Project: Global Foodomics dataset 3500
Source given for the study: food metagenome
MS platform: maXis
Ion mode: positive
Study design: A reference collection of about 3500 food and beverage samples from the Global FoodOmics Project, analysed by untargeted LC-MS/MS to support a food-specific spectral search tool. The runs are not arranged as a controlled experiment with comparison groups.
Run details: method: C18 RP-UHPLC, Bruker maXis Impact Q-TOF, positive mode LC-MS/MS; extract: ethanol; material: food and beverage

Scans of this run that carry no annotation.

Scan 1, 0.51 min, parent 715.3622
peak_list:
  487.2511: 1000
  715.3595: 890
  261.1549: 272
  488.2549: 270
  412.2183: 230
  199.1070: 174
  227.1026: 165
  186.1234: 161
  284.1242: 156
  129.1023: 155
  390.1985: 101
  204.1345: 94
  602.2760: 68
  413.2228: 65
  512.2327: 50
  315.1674: 49
  640.3336: 48
  489.2562: 43
  326.1668: 42
  342.1318: 41
  213.0854: 36
  455.2144: 35
  469.2378: 32
  372.1845: 32

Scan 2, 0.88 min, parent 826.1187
peak_list:
  622.0285: 1000
  188.0703: 242
  623.0318: 144
  205.0970: 122
  189.0735: 37

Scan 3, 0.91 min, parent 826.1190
peak_list:
  622.0292: 1000
  188.0701: 288
  623.0316: 178
  205.0974: 149
  189.0726: 52

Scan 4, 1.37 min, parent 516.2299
peak_list:
  183.1498: 1000
  286.1762: 854
  328.1139: 627
  201.1247: 580
  211.1437: 279
  231.0616: 256
  185.0543: 251
  229.1176: 251
  184.1509: 221
  287.1800: 176
  203.0655: 175
  191.1044: 161
  196.0623: 152
  329.1160: 151
  70.0670: 147
  189.1268: 142
  110.0720: 130
  310.1025: 108
  230.1202: 103
  129.1045: 88
  300.1178: 86
  147.1144: 77
  183.1143: 74
  213.0895: 71
  513.2789: 69
  278.1309: 66
  212.1027: 63
  195.0767: 62

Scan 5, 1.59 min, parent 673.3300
peak_list:
  673.3309: 1000
  159.0915: 236
  398.1809: 220
  462.2340: 202
  527.2196: 194
  559.2922: 161
  656.3155: 160
  381.1592: 127
  256.1405: 118
  560.2858: 116
  195.0796: 111
  258.1439: 103
  655.3138: 97
  276.1532: 91
  316.1305: 84
  284.1395: 81
  399.1857: 80
  413.1883: 80
  212.1017: 78
  184.1063: 75
  296.1377: 70
  302.1296: 70
  197.1288: 57
  380.1726: 57
  541.2679: 53
  353.1594: 52
  528.2244: 52
  251.1134: 48

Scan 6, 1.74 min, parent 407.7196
peak_list:
  129.1026: 1000
  185.1650: 367
  86.0977: 296
  199.1076: 270
  261.1562: 266
  186.1229: 257
  227.1044: 219
  185.0926: 201
  70.0672: 179
  204.1354: 154
  72.0829: 149
  372.1899: 146
  213.0868: 145
  390.1952: 114
  342.1299: 104
  213.1613: 103
  284.1243: 101
  167.0838: 98
  201.1248: 94
  130.1056: 89
  244.1257: 85
  136.0748: 84
  195.0762: 84
  187.1055: 82
  120.0798: 79
  209.0881: 73
  169.0966: 71
  196.0609: 68

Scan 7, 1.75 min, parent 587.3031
peak_list:
  226.1561: 1000
  357.2489: 953
  129.1021: 606
  587.3048: 450
  260.1975: 373
  227.1581: 180
  358.2489: 153
  261.2001: 103
  330.1247: 90
  201.0827: 74
  201.1222: 74
  328.1103: 67
  584.2895: 64
  231.0603: 62
  70.0676: 58
  116.0711: 57
  558.0172: 55

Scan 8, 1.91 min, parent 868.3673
peak_list:
  868.3664: 1000
  251.1020: 649
  223.1084: 505
  618.2702: 381
  651.2635: 369
  272.1231: 355
  373.1370: 325
  722.2988: 323
  218.1122: 314
  519.2073: 305
  147.0755: 268
  522.2224: 243
  401.1681: 240
  504.2129: 229
  472.2031: 207
  350.1729: 202
  302.0963: 193
  633.2548: 177
  245.0768: 143
  173.0559: 135
  347.1620: 129
  520.2074: 129
  201.0882: 117
  619.2699: 115
  534.1785: 112
  136.0775: 108
  316.1139: 107
  704.2922: 105

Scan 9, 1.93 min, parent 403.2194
peak_list:
  129.1027: 1000
  86.0980: 487
  247.1286: 302
  157.0972: 240
  187.1072: 218
  72.0840: 128
  130.1054: 109
  187.1438: 96
  142.0861: 57
  134.0437: 52
  185.1646: 48
  136.0775: 40
  248.1338: 37
  84.0840: 31
  87.1020: 30
  356.1830: 30

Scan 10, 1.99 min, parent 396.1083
peak_list:
  302.0995: 1000
  194.0667: 243
  303.1014: 165
  348.1056: 160
  245.0780: 154
  129.1006: 62
  164.0558: 59
  217.0832: 57
  222.0602: 54
  221.0809: 48
  275.0924: 42
  110.0714: 33

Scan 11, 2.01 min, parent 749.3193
peak_list:
  360.1401: 1000
  231.0979: 585
  203.1022: 336
  259.0929: 301
  473.2234: 287
  602.2679: 239
  749.3230: 212
  361.1451: 168
  445.2320: 139
  215.1387: 134
  243.1339: 126
  342.1281: 114
  372.1777: 108
  519.2302: 107
  390.1884: 98
  241.0780: 96
  474.2307: 96
  277.1025: 90
  603.2766: 88
  584.2507: 67
  574.2717: 66
  391.1911: 64
  232.1010: 60
  456.2208: 57
  332.1490: 49
  354.1680: 47
  585.2576: 46
  489.1787: 44

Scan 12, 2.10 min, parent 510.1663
peak_list:
  120.0813: 1000
  133.0612: 168
  203.0493: 164
  231.0433: 148
  280.1296: 143
  263.1029: 139
  235.1085: 109
  121.0854: 107
  332.1035: 92
  159.0611: 65
  185.0390: 50
  103.0558: 43
  116.0726: 40
  90.0179: 32
  236.1094: 32
  122.0748: 31
  264.1063: 31
  360.0952: 31
